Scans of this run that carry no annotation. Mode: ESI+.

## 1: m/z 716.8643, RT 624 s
mass/charge,Relative
112.0506,75
146.1653,999
311.2591,211
325.2735,296
637.2730,52

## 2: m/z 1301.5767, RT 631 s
mass/charge,Relative
155.0101,41
247.0574,64
309.0143,49
325.2737,999
339.2908,149
401.0626,27
633.2760,26
651.2890,232
1301.5721,81

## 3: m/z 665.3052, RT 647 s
mass/charge,Relative
81.0694,31
83.0854,35
95.0855,52
97.1011,34
98.9840,84
109.1013,30
121.1012,20
155.0106,252
173.0213,36
211.0370,29
229.0473,50
234.9772,51
247.0580,56
309.0137,36
339.2896,999
340.2930,215
647.2950,48
665.3057,45

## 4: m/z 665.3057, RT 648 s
mass/charge,Relative
81.0697,33
83.0853,37
95.0854,55
97.1011,32
98.9841,87
109.1012,30
121.1013,21
155.0105,260
173.0214,34
211.0368,30
229.0475,51
234.9770,51
247.0580,59
309.0138,41
339.2895,999
340.2927,217
647.2951,49
665.3053,45

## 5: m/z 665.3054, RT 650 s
mass/charge,Relative
81.0697,25
83.0854,27
95.0856,41
97.1012,25
98.9842,69
109.1013,23
155.0107,230
173.0213,31
211.0371,28
229.0474,49
234.9772,43
247.0578,62
309.0138,41
339.2896,999
340.2932,209
647.2947,56
665.3051,50

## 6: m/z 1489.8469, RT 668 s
mass/charge,Relative
325.2744,999
326.2779,197
497.2874,61
993.5676,150

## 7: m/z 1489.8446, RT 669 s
mass/charge,Relative
325.2739,999
326.2776,198
497.2874,64
993.5666,149

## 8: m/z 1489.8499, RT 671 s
mass/charge,Relative
325.2740,999
326.2773,212
497.2867,55
993.5662,122

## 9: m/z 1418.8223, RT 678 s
mass/charge,Relative
285.2426,999
426.2616,433
922.5414,283

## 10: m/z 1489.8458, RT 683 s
mass/charge,Relative
247.0577,29
325.2739,999
326.2772,192
405.2403,21
461.2665,140
479.2770,136
497.2873,142
993.5671,198

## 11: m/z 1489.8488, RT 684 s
mass/charge,Relative
247.0579,28
325.2734,999
461.2657,130
479.2764,137
497.2871,135
993.5655,217

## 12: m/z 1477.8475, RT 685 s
mass/charge,Relative
155.0101,23
247.0572,33
313.2734,464
325.2736,999
449.2668,65
461.2660,110
467.2760,94
479.2762,115
485.2870,77
497.2862,141
981.5649,215
993.5676,117

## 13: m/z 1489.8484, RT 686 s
mass/charge,Relative
247.0575,31
325.2738,999
339.2892,40
461.2664,126
479.2765,127
497.2863,143
993.5661,223

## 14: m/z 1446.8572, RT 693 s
mass/charge,Relative
285.2423,244
408.2513,168
426.2612,999
936.5562,402

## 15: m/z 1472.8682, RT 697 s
mass/charge,Relative
311.2585,999
312.2619,184
452.2773,518
962.5717,261

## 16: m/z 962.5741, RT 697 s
mass/charge,Relative
311.2583,999
312.2617,185
452.2771,500

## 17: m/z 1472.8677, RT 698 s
mass/charge,Relative
311.2584,999
312.2617,190
452.2771,570
962.5701,266

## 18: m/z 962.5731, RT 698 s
mass/charge,Relative
311.2583,999
312.2617,198
452.2771,547
453.2802,118

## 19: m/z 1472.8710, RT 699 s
mass/charge,Relative
311.2586,999
312.2618,218
452.2774,593
453.2806,123
962.5735,213

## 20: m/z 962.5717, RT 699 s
mass/charge,Relative
311.2587,999
312.2617,200
452.2774,603
453.2805,133

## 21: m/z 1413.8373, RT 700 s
mass/charge,Relative
311.2584,999
452.2776,475
903.5446,320
1413.8445,41

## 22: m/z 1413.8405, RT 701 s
mass/charge,Relative
311.2580,999
452.2768,422
903.5450,222
1413.8419,24

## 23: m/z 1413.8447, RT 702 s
mass/charge,Relative
311.2576,999
452.2763,476
903.5436,293
1413.8398,34

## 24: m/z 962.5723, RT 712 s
mass/charge,Relative
155.0105,21
216.0635,30
280.2632,39
311.2580,650
312.2614,126
391.2246,22
434.2660,45
452.2765,999
453.2797,230

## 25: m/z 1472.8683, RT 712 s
mass/charge,Relative
311.2577,285
434.2661,134
452.2766,999
962.5704,323

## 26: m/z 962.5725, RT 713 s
mass/charge,Relative
216.0631,28
280.2633,36
311.2581,616
312.2615,120
391.2244,22
434.2669,40
452.2773,999
453.2804,224

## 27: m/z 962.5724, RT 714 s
mass/charge,Relative
155.0105,21
216.0634,33
280.2640,37
311.2583,601
312.2618,117
391.2247,23
434.2670,45
452.2770,999
453.2803,221

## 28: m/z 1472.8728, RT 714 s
mass/charge,Relative
311.2587,239
434.2670,138
452.2772,999
962.5724,357

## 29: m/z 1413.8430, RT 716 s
mass/charge,Relative
311.2587,194
434.2671,151
452.2778,999
453.2812,209
903.5471,316
1413.8455,37

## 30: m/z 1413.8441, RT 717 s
mass/charge,Relative
311.2587,210
434.2675,151
452.2782,999
903.5478,356
1413.8469,40

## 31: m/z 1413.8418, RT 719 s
mass/charge,Relative
311.2582,231
434.2664,143
452.2770,999
903.5454,446
1413.8385,48

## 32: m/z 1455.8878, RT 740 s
mass/charge,Relative
325.2734,999
466.2924,471
931.5750,290
1455.8868,61

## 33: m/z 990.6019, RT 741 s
mass/charge,Relative
325.2735,999
326.2767,207
466.2922,547
467.2955,125

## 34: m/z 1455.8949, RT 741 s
mass/charge,Relative
325.2736,999
466.2923,466
931.5760,294
1455.8900,66

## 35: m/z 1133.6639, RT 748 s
mass/charge,Relative
173.0921,999
191.1027,28
339.2896,166
609.3504,747

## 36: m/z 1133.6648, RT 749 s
mass/charge,Relative
127.0863,20
173.0919,999
339.2889,171
609.3490,799

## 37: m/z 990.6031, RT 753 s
mass/charge,Relative
216.0629,37
294.2781,42
325.2725,595
448.2806,40
466.2904,999
467.2938,231
990.5994,24

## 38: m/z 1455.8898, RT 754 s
mass/charge,Relative
325.2733,188
405.2403,20
448.2816,145
466.2919,999
931.5745,339
1455.8862,65

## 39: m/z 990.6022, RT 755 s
mass/charge,Relative
155.0101,20
216.0628,33
251.2371,22
294.2788,47
325.2733,603
405.2389,22
448.2815,42
466.2917,999
467.2949,236
990.6001,24

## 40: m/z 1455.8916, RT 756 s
mass/charge,Relative
325.2737,189
448.2820,144
466.2924,999
931.5756,318
1455.8876,64

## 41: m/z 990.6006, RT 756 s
mass/charge,Relative
155.0103,21
216.0632,39
251.2371,24
294.2794,44
325.2738,600
448.2817,43
466.2922,999
467.2957,231

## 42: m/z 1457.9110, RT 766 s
mass/charge,Relative
313.2741,115
339.2896,999
436.2817,96
454.2929,679
480.3088,628
933.5931,586
1457.9083,112

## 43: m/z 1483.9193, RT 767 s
mass/charge,Relative
339.2897,999
480.3086,655
959.6080,339
1483.9216,79

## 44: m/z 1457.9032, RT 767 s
mass/charge,Relative
313.2740,106
339.2893,999
436.2829,97
454.2932,659
480.3082,618
933.5918,521
1457.9059,96

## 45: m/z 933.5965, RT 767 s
mass/charge,Relative
216.0634,30
313.2741,266
339.2898,999
454.2930,325
480.3086,418
933.5922,123

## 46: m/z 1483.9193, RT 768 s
mass/charge,Relative
339.2896,999
480.3086,658
959.6083,305
1483.9231,68

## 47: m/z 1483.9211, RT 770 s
mass/charge,Relative
339.2898,999
340.2930,206
480.3088,675
959.6100,290
1483.9225,68

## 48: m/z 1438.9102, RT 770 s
mass/charge,Relative
339.2898,999
480.3093,567
959.6088,206
1438.9121,110

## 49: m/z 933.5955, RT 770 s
mass/charge,Relative
216.0638,31
313.2743,278
339.2897,999
454.2930,308
480.3085,411
933.5945,116

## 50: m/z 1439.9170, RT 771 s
mass/charge,Relative
339.2895,999
480.3086,585
959.6086,189

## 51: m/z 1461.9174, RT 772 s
mass/charge,Relative
339.2893,708
454.2922,108
480.3079,999
522.3546,65
933.5940,52
959.6080,205
1438.9092,89

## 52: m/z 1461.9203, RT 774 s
mass/charge,Relative
339.2892,789
454.2924,65
480.3077,999
522.3536,75
959.6053,222
1438.9065,73

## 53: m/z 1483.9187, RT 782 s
mass/charge,Relative
339.2894,273
462.2977,117
480.3081,999
959.6083,349
1483.9205,68

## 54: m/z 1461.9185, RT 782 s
mass/charge,Relative
339.2888,126
462.2981,60
480.3080,999
959.6082,201
1438.9093,57

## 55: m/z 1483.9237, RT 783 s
mass/charge,Relative
339.2888,227
462.2975,115
480.3080,999
959.6065,345
1483.9193,67

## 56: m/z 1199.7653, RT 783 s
mass/charge,Relative
216.0627,48
339.2891,752
462.2979,147
480.3076,999
959.6064,612

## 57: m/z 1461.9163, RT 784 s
mass/charge,Relative
339.2898,124
462.2979,66
480.3080,999
522.3550,65
959.6073,219
1438.9110,65
1458.8845,28

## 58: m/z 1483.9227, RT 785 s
mass/charge,Relative
339.2892,205
462.2979,119
480.3081,999
522.3550,45
959.6077,347
1483.9211,71

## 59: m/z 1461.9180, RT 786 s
mass/charge,Relative
339.2894,198
462.2972,96
480.3086,999
522.3552,111
959.6061,207
1438.9105,76
1458.3884,27

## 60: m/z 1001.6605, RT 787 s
mass/charge,Relative
104.1069,235
184.0734,443
339.2894,57
480.3075,92
504.3445,34
522.3544,999

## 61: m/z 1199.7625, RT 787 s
mass/charge,Relative
216.0640,52
339.2897,912
462.2976,216
480.3079,999
959.6065,557

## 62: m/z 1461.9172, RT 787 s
mass/charge,Relative
339.2896,180
462.2988,97
480.3084,999
522.3551,167
959.6060,230
1438.9086,68

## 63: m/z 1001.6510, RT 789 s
mass/charge,Relative
104.1068,237
184.0733,395
339.2892,40
480.3084,58
504.3449,34
522.3548,999

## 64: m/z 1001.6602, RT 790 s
mass/charge,Relative
104.1069,247
184.0733,390
339.2899,34
480.3082,42
504.3449,32
522.3549,999

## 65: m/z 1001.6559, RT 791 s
mass/charge,Relative
104.1071,240
184.0735,362
339.2901,32
480.3088,44
504.3451,33
522.3554,999

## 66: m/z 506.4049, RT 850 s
mass/charge,Relative
86.0958,37
104.1069,999
132.1018,185
506.4040,379

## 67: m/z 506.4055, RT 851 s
mass/charge,Relative
104.1071,999
132.1022,186
506.4050,434

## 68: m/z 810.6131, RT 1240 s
mass/charge,Relative
121.1028,47
195.0035,186
235.0968,999
810.6128,108

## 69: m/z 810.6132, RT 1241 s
mass/charge,Relative
95.0862,39
195.0033,150
197.0810,257
235.0970,999
810.6142,96

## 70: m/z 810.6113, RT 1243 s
mass/charge,Relative
81.0695,24
109.1018,32
195.0033,119
197.0808,187
235.0969,999
810.6153,95

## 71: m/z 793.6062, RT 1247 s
mass/charge,Relative
81.0697,30
95.0851,57
109.1017,36
135.1168,31
197.0810,234
235.0967,999
618.5534,47

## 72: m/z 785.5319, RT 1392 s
mass/charge,Relative
95.0853,112
122.0951,55
124.0871,71
184.0738,999
195.0034,838
785.5272,332

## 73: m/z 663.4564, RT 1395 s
mass/charge,Relative
81.0702,38
95.0857,66
307.1126,35
383.1410,216
439.2044,757
495.2661,999
521.4559,216
551.3288,138
607.3913,180
663.4526,872

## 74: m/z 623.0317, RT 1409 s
mass/charge,Relative
125.9919,105
269.9372,134
289.9435,186
290.9285,128
311.9483,106
331.9543,300
351.9604,200
353.9562,121
373.9644,97
393.9709,525
395.9669,106
413.9774,344
415.9734,272
455.9878,347
475.9934,411
477.9900,549
540.0065,999
558.0170,365

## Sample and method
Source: Halomonas
MS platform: impact II
Extract: Lyophilized
Medium: agar
Strain: Cn-5-12
Study: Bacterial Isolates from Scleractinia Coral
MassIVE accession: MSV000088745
